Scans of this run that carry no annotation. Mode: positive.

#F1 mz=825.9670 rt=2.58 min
ProductMz: 825.9722, 263.9019, 259.9527, 247.8848, 337.8924, 695.9295, 245.8881, 447.9148, 359.8936, 569.8820, 675.2283, 175.9900, 401.2543, 365.9355, 440.0175, 357.9070, 376.9303, 390.0433
RA: 100, 18, 14, 13, 13, 10, 10, 9, 9, 8, 8, 7, 7, 7, 7, 7, 7, 7

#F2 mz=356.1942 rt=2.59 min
ProductMz: 356.1944, 272.1509, 271.1469, 86.0965, 205.8583, 185.1677, 230.1312, 209.0064, 285.1390, 354.2332
RA: 100, 16, 7, 7, 5, 4, 4, 3, 3, 3

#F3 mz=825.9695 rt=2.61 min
ProductMz: 825.9753, 469.9142, 337.8932, 245.8999, 581.9210, 694.9514, 581.8492, 360.1837, 247.8987, 507.7098, 471.9130, 485.0135, 561.9331, 704.6735, 307.9053, 658.1727, 299.2251, 323.9719
RA: 100, 22, 16, 14, 12, 11, 11, 10, 10, 9, 9, 9, 9, 9, 8, 8, 8, 8

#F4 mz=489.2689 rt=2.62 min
ProductMz: 489.2620, 279.1371, 211.1515, 269.0909, 195.0710, 374.1469, 234.1131, 276.1761, 234.1300, 476.1766, 374.2050, 444.2419, 431.1764, 233.1356, 183.1436, 297.1838, 416.6927, 399.1819
RA: 100, 52, 29, 23, 20, 19, 17, 17, 17, 16, 16, 14, 14, 14, 13, 13, 13, 7

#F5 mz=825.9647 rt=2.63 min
ProductMz: 825.9705, 693.9570, 581.9496, 469.9280, 471.9241, 241.9439, 461.1774, 245.8441, 791.7948, 694.0016, 230.9189, 229.0341, 423.9963, 272.9344, 259.9208, 453.9571, 656.5565, 469.8557
RA: 100, 12, 9, 9, 8, 8, 8, 7, 7, 7, 7, 7, 6, 6, 6, 6, 6, 6

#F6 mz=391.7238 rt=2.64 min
ProductMz: 147.0775, 200.1354, 228.1326, 308.2017, 229.1391, 248.1253, 155.1138, 308.0847, 201.1401, 372.9813, 86.0973, 197.1271, 149.0260, 102.0468, 195.0742, 167.1257, 267.0794, 195.1055
RA: 100, 91, 55, 31, 31, 29, 28, 24, 21, 20, 19, 19, 18, 17, 17, 15, 15, 15

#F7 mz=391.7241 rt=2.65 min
ProductMz: 200.1404, 228.1377, 312.1867, 248.1141, 184.0885, 201.1142, 110.0213, 229.1397, 270.1651, 267.1194, 147.0729, 294.1174, 155.1205, 183.1130, 211.1411, 308.1902, 98.0576, 258.1056
RA: 100, 28, 19, 17, 16, 15, 14, 14, 14, 14, 13, 13, 13, 12, 12, 10, 10, 10

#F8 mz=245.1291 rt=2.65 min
ProductMz: 245.1310, 172.1117, 154.0741, 203.0293, 226.1575
RA: 100, 14, 8, 7, 7

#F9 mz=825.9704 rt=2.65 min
ProductMz: 825.9670, 693.9380, 582.9258, 583.9254, 357.9146, 335.9062, 469.9716, 251.9022, 783.3661, 337.8911, 367.9426, 243.8910, 263.8985, 469.9220, 493.1924, 429.9069, 822.8814, 696.9410
RA: 100, 18, 10, 8, 7, 6, 6, 6, 6, 6, 6, 5, 5, 5, 5, 5, 5, 5

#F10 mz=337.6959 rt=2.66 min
ProductMz: 185.1650, 213.1570, 334.1766, 237.1300, 197.1304, 299.1549, 316.1845, 238.1371, 176.0213, 244.1191, 229.1612, 150.0476, 195.0777, 84.0828, 254.1113, 214.1630, 245.1281, 169.1293
RA: 100, 67, 43, 35, 25, 23, 21, 19, 17, 16, 13, 12, 12, 12, 10, 10, 10, 8

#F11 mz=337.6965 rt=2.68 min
ProductMz: 185.1584, 334.1725, 213.1570, 211.1375, 295.0215, 301.1866, 115.0822, 281.2061, 213.1230, 187.0392, 264.1047, 217.1191, 306.1378, 320.1692, 186.1635, 315.0714, 331.1208, 245.8214
RA: 100, 62, 56, 32, 26, 26, 24, 24, 24, 23, 23, 22, 22, 21, 20, 17, 15, 6

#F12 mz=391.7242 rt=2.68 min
ProductMz: 200.1408, 228.1334, 248.1302, 308.1912, 155.1164, 130.0500, 183.1491, 147.0725, 235.0652, 375.1997, 230.1124, 250.1147, 229.0894, 274.3239, 88.0390, 167.0973, 148.0819, 312.1853
RA: 100, 80, 43, 43, 40, 37, 34, 31, 24, 20, 20, 20, 20, 19, 19, 19, 18, 18

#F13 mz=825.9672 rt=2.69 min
ProductMz: 825.9648, 693.9404, 336.8918, 581.9380, 308.9062, 583.9153, 555.3215, 621.7443, 247.8853, 245.9105, 280.1604, 686.8380, 695.9212, 324.9359, 662.9722, 356.9225, 287.0667, 333.9092
RA: 100, 14, 8, 8, 7, 7, 6, 6, 6, 6, 5, 5, 5, 5, 5, 5, 5, 5

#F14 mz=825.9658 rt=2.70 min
ProductMz: 825.9622, 339.9048, 265.8945, 299.9340, 357.9015, 297.9623, 245.8918, 547.2479, 243.9486, 583.9515, 693.9503, 337.9020, 248.8965, 471.9034, 713.9146, 315.8997, 245.0087, 579.9794
RA: 100, 13, 9, 8, 8, 7, 7, 7, 6, 6, 6, 6, 6, 6, 6, 6, 5, 5

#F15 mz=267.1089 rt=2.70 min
ProductMz: 267.1100, 251.2827
RA: 100, 6

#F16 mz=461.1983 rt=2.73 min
ProductMz: 461.2019, 279.1498, 361.1921, 363.1779, 235.1205, 249.1046, 459.2523, 319.2273, 459.1931, 150.0578, 207.1066, 209.0923, 178.1362, 169.1232, 181.1010, 133.0276, 167.1194, 348.1676
RA: 100, 35, 34, 33, 29, 26, 26, 25, 19, 18, 17, 17, 17, 16, 16, 16, 16, 15

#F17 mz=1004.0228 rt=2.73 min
ProductMz: 943.9749, 944.9879, 244.1531, 592.0667, 263.9127, 673.3265, 607.2471, 825.7054, 595.0523, 946.0420, 517.1896, 568.1213, 945.9742, 579.1049, 945.1537, 296.8780, 370.3303, 953.1086
RA: 100, 42, 24, 16, 13, 13, 11, 11, 10, 10, 9, 8, 8, 8, 7, 6, 6, 5

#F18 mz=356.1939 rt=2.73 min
ProductMz: 356.1964, 271.1452, 273.1664, 192.0786, 273.0206, 169.1356, 272.1557, 222.0431, 312.1510, 177.1103, 352.9082
RA: 100, 43, 12, 9, 8, 7, 5, 5, 3, 3, 3

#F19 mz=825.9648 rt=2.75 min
ProductMz: 825.9675, 581.9403, 693.9495, 695.9438, 397.7055, 699.3345, 358.8893, 351.1192, 323.1674, 582.9175, 822.0209, 445.9444, 319.9509, 339.9010, 310.9121, 529.2313, 431.9499, 299.9274
RA: 100, 15, 14, 13, 11, 9, 9, 8, 8, 8, 8, 8, 8, 7, 7, 7, 7, 7

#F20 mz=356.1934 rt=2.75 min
ProductMz: 356.1969, 271.1425, 326.9075, 244.1224, 308.1617, 140.0680, 116.9964, 222.9210, 149.0757, 272.1210, 221.1861, 354.0378, 86.0956, 167.1187, 164.1082, 243.1053, 276.9323
RA: 100, 34, 12, 11, 10, 9, 8, 7, 7, 6, 6, 5, 5, 5, 4, 4, 4

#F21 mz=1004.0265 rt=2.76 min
ProductMz: 943.9944, 945.0052, 381.0420, 792.3576, 549.5002, 480.4826, 519.0510, 267.1099, 311.1440, 356.1933, 634.2583, 580.8190, 943.7960, 436.0564, 458.2468, 621.9353, 576.3640, 508.7748
RA: 100, 39, 21, 21, 20, 19, 18, 17, 15, 15, 15, 14, 13, 13, 13, 13, 12, 12

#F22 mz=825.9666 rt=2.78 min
ProductMz: 825.9688, 581.9303, 243.8991, 469.9208, 261.8840, 693.9470, 296.9989, 567.3759, 330.9108, 321.9208, 454.9521, 245.8965, 257.0862, 599.3301, 259.9304, 584.2950, 689.9938, 129.0977
RA: 100, 12, 10, 10, 9, 9, 8, 8, 6, 6, 6, 6, 6, 6, 5, 5, 5, 5

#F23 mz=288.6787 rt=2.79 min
ProductMz: 116.0700, 251.1499, 110.0701, 223.1558, 252.1531, 117.0731, 178.1346, 86.0961, 224.1577, 111.0756, 138.0665, 183.1485, 228.1701, 206.1292, 179.1366
RA: 100, 48, 30, 17, 10, 8, 5, 5, 4, 3, 2, 2, 2, 1, 1

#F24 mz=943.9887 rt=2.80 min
ProductMz: 943.9926, 532.1334, 571.9146, 267.1187, 319.0977, 543.8730, 592.0098, 828.2037, 609.2184, 266.1314, 903.0045, 528.2688, 536.2594, 576.3445, 380.8770, 432.0663, 452.0288, 455.1879
RA: 100, 18, 14, 14, 14, 13, 12, 11, 11, 10, 10, 10, 10, 10, 10, 10, 9, 9

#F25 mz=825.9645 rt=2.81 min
ProductMz: 825.9599, 337.8938, 263.9106, 265.8969, 583.9371, 239.9160, 339.8932, 455.6983, 337.0115, 451.9074, 581.9437, 315.9068, 247.8606, 261.9128, 471.9272, 693.9785, 237.9400, 543.9580
RA: 100, 16, 13, 12, 12, 11, 11, 10, 10, 10, 10, 9, 9, 9, 9, 9, 8, 8

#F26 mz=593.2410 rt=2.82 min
ProductMz: 593.2385, 554.9665, 147.0739, 299.1162, 568.3085, 267.1061, 403.1483, 345.1324, 350.0887, 245.1880, 330.1619, 395.2259, 459.2007, 533.2715, 316.1417, 263.9123, 246.9913, 265.1505
RA: 100, 13, 9, 9, 8, 8, 8, 8, 8, 7, 7, 7, 7, 7, 7, 7, 6, 6

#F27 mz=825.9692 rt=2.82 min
ProductMz: 825.9619, 583.9413, 245.8973, 263.8995, 392.6802, 375.0795, 433.9485, 216.9564, 247.9288, 250.8809, 317.0576, 357.9100, 266.8720, 586.0718, 262.1561, 337.8928, 660.7822, 469.9231
RA: 100, 8, 8, 7, 7, 7, 7, 7, 6, 6, 6, 6, 6, 6, 6, 6, 6, 5

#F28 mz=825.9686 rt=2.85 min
ProductMz: 825.9731, 263.8985, 245.8893, 693.9675, 824.0045, 581.9407, 451.9725, 642.9188, 347.0107, 252.9284, 469.9370, 583.9495, 696.9568, 559.9210, 269.9433, 695.9467, 375.9101, 335.0178
RA: 100, 25, 19, 19, 14, 14, 11, 10, 10, 10, 10, 10, 9, 9, 9, 9, 9, 8

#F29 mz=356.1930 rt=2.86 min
ProductMz: 356.1945, 222.0524, 285.1064, 314.9392, 315.0329, 273.0660
RA: 100, 22, 18, 18, 17, 14

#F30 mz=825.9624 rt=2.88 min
ProductMz: 825.9686, 245.8944, 693.9583, 581.9322, 274.9401, 449.9045, 261.9006, 339.9673, 364.9546, 591.2505, 595.7230, 337.8599, 236.9562, 471.9158, 368.1643, 335.0767, 582.9562, 322.9357
RA: 100, 11, 7, 7, 7, 6, 6, 5, 5, 5, 5, 5, 5, 5, 4, 4, 4, 4

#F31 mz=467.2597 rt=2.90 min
ProductMz: 467.2610, 160.0782, 319.1826, 418.9606, 382.1866, 133.0589, 262.1061, 373.2251, 383.2212, 370.9014, 80.9334, 401.2227, 367.1632, 403.1949, 203.1015, 268.0651, 422.2698, 465.2791
RA: 100, 12, 11, 10, 9, 9, 9, 9, 9, 8, 8, 8, 8, 6, 6, 5, 5, 4

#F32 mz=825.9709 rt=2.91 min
ProductMz: 825.9632, 469.9168, 245.8958, 769.3631, 444.1861, 339.9044, 823.3978, 552.9431, 693.9622, 227.9262, 404.8798, 203.0719, 437.9857, 561.2231, 244.1302, 284.9053, 337.8894, 446.2807
RA: 100, 11, 9, 8, 7, 7, 6, 6, 6, 6, 6, 5, 5, 5, 5, 5, 5, 5

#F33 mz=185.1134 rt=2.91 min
ProductMz: 185.1134, 131.9709, 181.9585, 127.0760, 163.1104
RA: 100, 18, 14, 9, 8

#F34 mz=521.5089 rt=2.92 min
ProductMz: 261.1208, 217.1315, 233.1294, 245.1236, 120.0806, 385.0686, 263.1392, 169.1346, 247.9295, 312.1883, 217.0723, 229.9229, 136.0745, 204.9890, 319.9314, 408.1912, 409.2810, 116.0612
RA: 100, 75, 65, 57, 48, 35, 33, 33, 31, 26, 26, 25, 23, 23, 22, 21, 21, 21

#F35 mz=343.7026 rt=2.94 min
ProductMz: 229.1539, 214.1299, 311.1788, 169.1092, 230.1599, 197.0907, 183.1495, 310.1933, 176.1007, 235.0945, 249.1344, 181.1098, 283.1931, 112.0871, 211.1450, 179.0926, 180.1007, 198.1056
RA: 100, 12, 12, 11, 6, 6, 5, 4, 4, 4, 3, 3, 3, 3, 3, 3, 3, 3

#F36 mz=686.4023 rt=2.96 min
ProductMz: 686.4013, 169.1084, 197.1087, 670.3759, 669.3736, 413.2285, 573.3080, 276.1401, 368.2441, 574.3376, 556.2869, 580.2941, 363.1761, 198.1173, 208.1151, 230.1538, 266.1290, 267.1250
RA: 100, 7, 7, 6, 6, 5, 4, 4, 4, 4, 4, 4, 3, 3, 3, 3, 3, 3

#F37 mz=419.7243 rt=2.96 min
ProductMz: 230.1130, 245.1419, 217.1420, 231.1147, 399.2014, 337.2227, 183.1545, 250.1486, 285.1960, 201.1234, 365.2215, 155.0784, 358.1698, 186.1137, 186.0244, 287.1285, 169.0803, 332.0459
RA: 100, 19, 18, 17, 15, 14, 13, 13, 11, 10, 10, 10, 9, 8, 8, 8, 7, 7

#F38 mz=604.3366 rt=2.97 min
ProductMz: 555.3164, 340.1566, 248.1232, 556.3194, 147.0766, 226.1228, 453.2493, 173.1284, 454.2613, 453.2309, 130.0494, 312.1659, 426.2366, 211.1443, 505.2437, 253.1183, 440.2435, 437.2322
RA: 100, 43, 26, 22, 17, 16, 14, 12, 11, 10, 10, 9, 9, 8, 8, 8, 8, 7

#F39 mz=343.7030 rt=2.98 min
ProductMz: 229.1547, 214.1304, 197.1060, 230.1581, 169.1089, 112.0845, 311.1802, 217.1319, 157.1031, 155.0779, 215.1344, 320.6858, 186.1000, 259.1566, 186.1431, 115.0834, 278.1578, 295.1673
RA: 100, 31, 20, 19, 16, 9, 8, 7, 6, 6, 5, 4, 4, 4, 4, 4, 4, 4

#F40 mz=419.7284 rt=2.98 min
ProductMz: 230.1103, 245.1331, 232.1216, 285.1922, 337.2224, 365.2103, 215.0748, 133.0607, 138.1266, 217.1312, 252.1368, 365.1661, 155.0845, 218.1371, 250.0236, 274.1617, 167.0810, 213.0788
RA: 100, 14, 14, 13, 11, 11, 10, 10, 9, 9, 8, 8, 8, 8, 7, 7, 7, 7

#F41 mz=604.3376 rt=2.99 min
ProductMz: 555.3146, 556.3173, 226.1164, 248.1247, 340.1601, 308.1956, 453.2471, 458.2571, 341.1616, 537.3073, 173.1308, 557.3127, 312.1588, 296.1763, 225.1038, 130.0503, 323.1422, 409.2479
RA: 100, 40, 33, 32, 30, 13, 13, 11, 10, 9, 8, 8, 8, 7, 7, 7, 7, 7

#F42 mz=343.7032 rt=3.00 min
ProductMz: 229.1543, 214.1293, 169.1134, 311.1856, 320.6964, 230.1369, 230.1568, 170.1162, 120.0793, 215.1326, 228.7484, 295.1785, 151.9395, 183.1403, 185.0801, 232.1625, 208.1103, 312.1832
RA: 100, 77, 64, 48, 36, 34, 27, 27, 25, 25, 23, 23, 22, 20, 20, 18, 17, 17

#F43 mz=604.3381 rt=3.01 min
ProductMz: 555.3132, 248.1213, 556.3176, 340.1657, 453.2462, 147.0762, 226.1170, 173.1304, 308.2014, 198.1172, 323.1290, 557.3207, 341.1722, 301.1472, 408.2281, 199.0982, 537.3013, 201.1213
RA: 100, 41, 28, 23, 18, 17, 16, 10, 10, 10, 8, 8, 7, 7, 7, 6, 6, 6

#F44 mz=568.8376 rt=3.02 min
ProductMz: 230.1126, 231.0888, 200.1279, 244.1255, 226.1162, 213.1684, 395.2357, 567.2209, 146.9370, 548.3024, 329.1843, 418.0583, 266.1657, 197.1352, 233.1008, 468.2562, 566.2043, 235.1477
RA: 100, 28, 20, 20, 18, 17, 17, 15, 15, 15, 14, 14, 14, 14, 13, 13, 12, 11

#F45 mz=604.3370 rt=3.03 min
ProductMz: 555.3140, 340.1642, 248.1292, 556.3155, 453.2377, 226.1187, 425.2594, 537.3101, 458.2647, 147.0729, 312.1856, 410.2416, 538.2844, 522.2726, 198.1210, 308.1968, 341.1638, 297.1534
RA: 100, 30, 25, 20, 16, 15, 12, 11, 9, 8, 8, 7, 6, 6, 6, 6, 6, 6

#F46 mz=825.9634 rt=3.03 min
ProductMz: 825.9702, 428.2117, 263.9004, 582.9344, 407.9117, 337.9128, 360.8904, 355.9150, 561.9241, 335.9104, 231.9915, 284.9029, 695.1979, 341.2217, 357.9153, 340.9303, 200.1360, 389.1563
RA: 100, 19, 14, 11, 10, 9, 9, 9, 8, 8, 8, 8, 8, 8, 8, 7, 7, 7

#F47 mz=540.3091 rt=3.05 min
ProductMz: 215.1376, 200.1401, 228.1321, 316.1898, 216.1437, 308.1976, 201.1400, 409.2508, 183.1461, 537.3038, 217.1404, 229.1370, 260.1495, 138.1270, 312.1937, 325.1880, 306.1445, 505.2790
RA: 100, 45, 24, 14, 13, 11, 9, 9, 8, 8, 8, 7, 7, 7, 6, 6, 6, 6

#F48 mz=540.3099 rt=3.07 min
ProductMz: 215.1398, 200.1372, 316.1877, 228.1324, 183.1457, 427.2493, 201.1447, 86.0972, 183.1065, 409.2460, 216.1409, 308.1971, 321.9666, 246.9189, 295.1902, 444.2470, 523.2892, 429.2209
RA: 100, 32, 27, 19, 12, 12, 10, 10, 9, 8, 7, 7, 7, 7, 6, 6, 6, 6

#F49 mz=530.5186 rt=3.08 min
ProductMz: 341.1610, 510.1704, 229.1517, 414.2465, 185.1656, 221.1017, 397.1735, 520.2613, 226.1553, 155.0823, 520.1674, 182.1021, 207.1201, 215.9871, 286.1878, 407.1114, 337.0491, 217.1379
RA: 100, 98, 94, 93, 89, 85, 83, 81, 78, 76, 72, 70, 70, 70, 69, 69, 67, 65

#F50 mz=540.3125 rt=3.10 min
ProductMz: 215.1379, 427.2599, 340.1595, 454.2567, 308.1981, 101.0681, 200.1414, 427.1955, 316.1893, 226.1163, 201.1387, 120.0631, 247.1289, 325.1898, 168.9723, 216.1373, 133.0326, 432.1209
RA: 100, 53, 28, 27, 27, 23, 22, 20, 19, 16, 15, 15, 14, 14, 14, 14, 13, 13

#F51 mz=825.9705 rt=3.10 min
ProductMz: 825.9655, 579.9405, 581.9347, 551.8880, 449.9159, 126.0603, 331.1547, 149.1191, 404.9350, 693.9426, 268.8860, 307.9080, 620.3221, 582.9641, 175.9630, 471.9112, 257.9837, 359.9113
RA: 100, 11, 11, 9, 9, 9, 9, 9, 9, 9, 8, 8, 8, 8, 8, 8, 8, 8

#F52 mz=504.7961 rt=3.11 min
ProductMz: 230.1144, 226.1205, 325.1808, 229.1577, 231.1187, 247.0679, 405.2227, 206.1159, 311.2086, 224.1364, 185.1150, 225.1350, 456.3023, 390.2030, 198.1260, 468.2455, 502.0637, 232.1272
RA: 100, 24, 21, 20, 17, 17, 16, 15, 15, 14, 13, 13, 13, 12, 12, 12, 12, 12

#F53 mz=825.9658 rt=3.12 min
ProductMz: 825.9548, 447.9051, 694.9598, 265.8990, 703.3021, 185.8919, 451.9283, 378.9016, 582.9286, 80.9468, 227.9180, 581.9356, 252.9342, 225.9135, 578.2753, 549.2976, 337.9006, 789.9250
RA: 100, 11, 9, 9, 8, 7, 7, 7, 7, 6, 6, 6, 6, 6, 5, 5, 5, 5

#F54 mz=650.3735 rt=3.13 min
ProductMz: 230.1123, 226.1134, 468.2549, 428.2108, 292.1622, 133.0637, 235.1141, 363.1838, 248.0981, 411.1871, 650.3688, 324.1673, 181.0937, 340.6692, 256.1598, 255.1242, 480.3062, 337.1506
RA: 100, 39, 17, 17, 15, 14, 13, 13, 13, 12, 12, 11, 11, 11, 10, 10, 10, 9

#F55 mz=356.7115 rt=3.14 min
ProductMz: 229.1580, 240.1472, 223.1158, 240.1062, 183.1239, 120.0774, 86.0972, 123.1120, 241.1493, 232.0879, 216.1251, 182.9650, 265.2578, 176.9786, 136.0817, 211.1451, 212.1480, 315.2005
RA: 100, 24, 23, 20, 16, 14, 13, 13, 12, 12, 11, 11, 10, 10, 9, 8, 8, 8

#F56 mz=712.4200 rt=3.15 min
ProductMz: 712.4161, 218.1335, 300.1759, 229.1555, 393.1933, 195.1097, 217.1456, 313.1862, 595.3586, 156.0929, 323.1584, 223.1507, 319.9564, 266.1263, 439.2541, 351.1822, 566.3719, 468.2547
RA: 100, 27, 26, 25, 24, 22, 21, 21, 21, 19, 19, 18, 18, 17, 17, 16, 16, 16

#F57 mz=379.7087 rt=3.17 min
ProductMz: 118.0845, 229.1179, 245.1259, 143.1162, 217.1343, 116.0624, 171.1169, 228.1079, 344.1969, 199.1030, 118.0668, 197.1433, 227.0981, 226.1165, 246.1347, 269.1700, 172.1231, 218.1380
RA: 100, 79, 64, 46, 41, 36, 32, 31, 28, 27, 22, 22, 21, 21, 19, 19, 18, 18

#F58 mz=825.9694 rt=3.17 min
ProductMz: 825.9694, 581.9418, 469.9263, 337.8913, 245.8914, 695.9254, 266.8821, 715.3668, 797.3304, 282.9811, 244.8852, 298.1785, 563.8801, 462.2271, 722.2642, 245.8359, 358.8986, 570.0080
RA: 100, 14, 13, 12, 10, 9, 8, 8, 8, 7, 7, 7, 6, 6, 6, 6, 6, 6

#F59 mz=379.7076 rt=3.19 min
ProductMz: 217.1374, 102.0551, 118.0835, 227.1107, 229.1093, 125.1069, 245.1426, 268.1648, 198.1391, 344.1729, 166.0843, 228.1051, 161.1110, 345.1865, 199.1078, 169.0959, 378.1917, 183.1125
RA: 100, 69, 65, 43, 39, 33, 31, 28, 27, 27, 26, 26, 26, 26, 23, 20, 19, 19

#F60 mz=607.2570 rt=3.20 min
ProductMz: 607.2567, 604.3414, 555.3195, 330.1188, 417.1620, 279.1565, 422.2356, 184.0978, 242.1450, 267.0799, 230.1491, 376.1852, 312.1706, 419.1218, 528.2997, 327.2106, 605.2551, 205.1192
RA: 100, 10, 6, 6, 5, 4, 4, 4, 4, 4, 4, 4, 4, 4, 4, 4, 3, 3

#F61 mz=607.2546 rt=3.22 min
ProductMz: 607.2584, 417.1732, 555.3160, 605.3574, 439.2231, 245.1343, 213.0878, 327.2135, 279.1432, 587.3417, 568.2341, 605.3309, 600.2347, 514.5833, 315.1488, 326.2151, 391.2315, 576.3281
RA: 100, 15, 11, 9, 8, 7, 7, 7, 7, 6, 6, 6, 5, 5, 5, 5, 5, 5

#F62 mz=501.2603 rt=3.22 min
ProductMz: 230.1146, 213.0882, 337.2271, 447.2426, 476.2478, 233.1361, 231.1164, 217.1284, 246.1339, 224.1468, 408.1916, 136.0550, 214.0873, 294.1526, 251.1429, 143.1164, 223.1453, 229.1590
RA: 100, 17, 12, 9, 8, 8, 7, 7, 7, 6, 6, 6, 5, 5, 5, 5, 5, 4

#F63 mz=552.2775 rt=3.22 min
ProductMz: 552.2849, 331.1542, 296.1327, 439.1937, 120.0663, 297.1162, 104.0531, 342.1525, 269.1590, 231.1145, 324.1320, 217.0591, 395.2335, 217.1375, 473.9342, 479.2536, 246.1243, 440.1418
RA: 100, 40, 39, 26, 20, 20, 19, 19, 15, 14, 13, 12, 12, 11, 10, 10, 10, 10

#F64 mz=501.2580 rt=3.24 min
ProductMz: 230.1140, 201.1263, 213.0877, 215.1357, 326.2037, 231.1153, 173.1284, 348.1884, 226.1141, 116.0679, 212.0901, 253.1167, 453.2374, 230.0540, 327.1809, 364.1131, 284.1776, 337.2207
RA: 100, 12, 10, 9, 9, 8, 8, 6, 6, 6, 5, 5, 5, 5, 4, 4, 4, 4

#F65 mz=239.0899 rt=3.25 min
ProductMz: 239.0892, 162.6577, 221.1106
RA: 100, 29, 20

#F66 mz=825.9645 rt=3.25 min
ProductMz: 825.9616, 581.9328, 245.8967, 693.9342, 469.9347, 351.1987, 319.9328, 712.3153, 173.1286, 823.0253, 325.1851, 160.0713, 326.2031, 295.8824, 250.9206, 434.0890, 213.1537, 475.2122
RA: 100, 25, 24, 15, 15, 11, 11, 11, 10, 10, 9, 9, 9, 9, 9, 9, 8, 8

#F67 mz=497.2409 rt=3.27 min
ProductMz: 116.0689, 358.1373, 279.1414, 376.1857, 344.1719, 248.0857, 326.2078, 477.2045, 162.0647, 373.2033, 495.2932, 371.2755, 243.1098, 446.2161, 192.0747, 231.1217, 343.2003, 387.1917
RA: 100, 18, 13, 11, 11, 10, 9, 9, 8, 8, 8, 8, 8, 7, 7, 7, 7, 7

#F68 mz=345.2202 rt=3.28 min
ProductMz: 229.1541, 251.1502, 223.1517, 110.0713, 230.1584, 252.1564, 116.0723, 251.1206, 206.1290, 319.2007, 183.1424, 178.1391, 173.0064, 115.0477, 319.2388, 182.0560, 280.1700, 324.2358
RA: 100, 50, 22, 18, 15, 11, 10, 8, 7, 7, 5, 5, 4, 4, 4, 4, 4, 4

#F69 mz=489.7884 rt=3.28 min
ProductMz: 326.2056, 229.1563, 173.1321, 453.2420, 340.1523, 230.1630, 226.1113, 201.1177, 137.0585, 182.0623, 116.0666, 199.1518, 462.2767, 171.0752, 327.2041, 263.1384, 198.1317, 157.0930
RA: 100, 45, 32, 26, 20, 19, 18, 13, 13, 11, 11, 10, 9, 9, 9, 9, 8, 8

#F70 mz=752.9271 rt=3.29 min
ProductMz: 215.1365, 653.3616, 226.1174, 654.3577, 453.2436, 340.1606, 545.2969, 635.3607, 216.1429, 183.1525, 331.1569, 612.3581, 409.2379, 341.1698, 323.1364, 426.2531, 391.2356, 295.1790
RA: 100, 96, 41, 34, 31, 26, 24, 16, 15, 15, 15, 14, 14, 14, 14, 13, 13, 12

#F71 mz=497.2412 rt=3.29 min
ProductMz: 116.0672, 136.0768, 358.1307, 184.0781, 392.1736, 448.2033, 267.1413, 439.9058, 477.1638, 117.0711, 231.1162, 340.1210, 248.0685, 323.1097, 283.1294, 377.2113, 444.1617, 477.2156
RA: 100, 65, 39, 31, 27, 26, 23, 23, 21, 21, 21, 21, 19, 19, 18, 18, 18, 17

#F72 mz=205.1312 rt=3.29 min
ProductMz: 205.1331, 178.1178, 109.0603
RA: 100, 16, 11

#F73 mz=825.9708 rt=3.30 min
ProductMz: 825.9666, 263.9085, 581.9285, 561.9348, 574.2622, 292.9147, 381.2940, 583.9356, 335.8873, 164.9321, 346.1986, 525.2370, 264.9024, 198.1083, 204.0836, 350.9015, 433.1705, 245.8904
RA: 100, 9, 9, 8, 8, 7, 7, 7, 7, 7, 7, 7, 7, 6, 6, 6, 6, 6

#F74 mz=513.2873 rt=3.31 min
ProductMz: 245.1133, 199.1423, 246.1171, 171.1506, 414.2153, 455.2691, 342.1788, 472.2788, 355.1594, 200.1459, 120.0796, 217.1340, 356.1397, 101.0702, 456.2665, 172.1486, 195.1089, 126.0417
RA: 100, 13, 13, 12, 10, 9, 8, 7, 7, 7, 6, 6, 5, 5, 5, 5, 5, 4

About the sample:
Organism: Staphylococcus aureus
Mass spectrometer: maXis
Study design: Staphylococcus aureus isolates were obtained from patients with atopic dermatitis, from lesional and nonlesional skin sites. Extracts were analysed by LC-MS/MS to profile the metabolites of the isolates.
Material: bacterial isolate extract
Clinical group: atopic dermatitis
Extract: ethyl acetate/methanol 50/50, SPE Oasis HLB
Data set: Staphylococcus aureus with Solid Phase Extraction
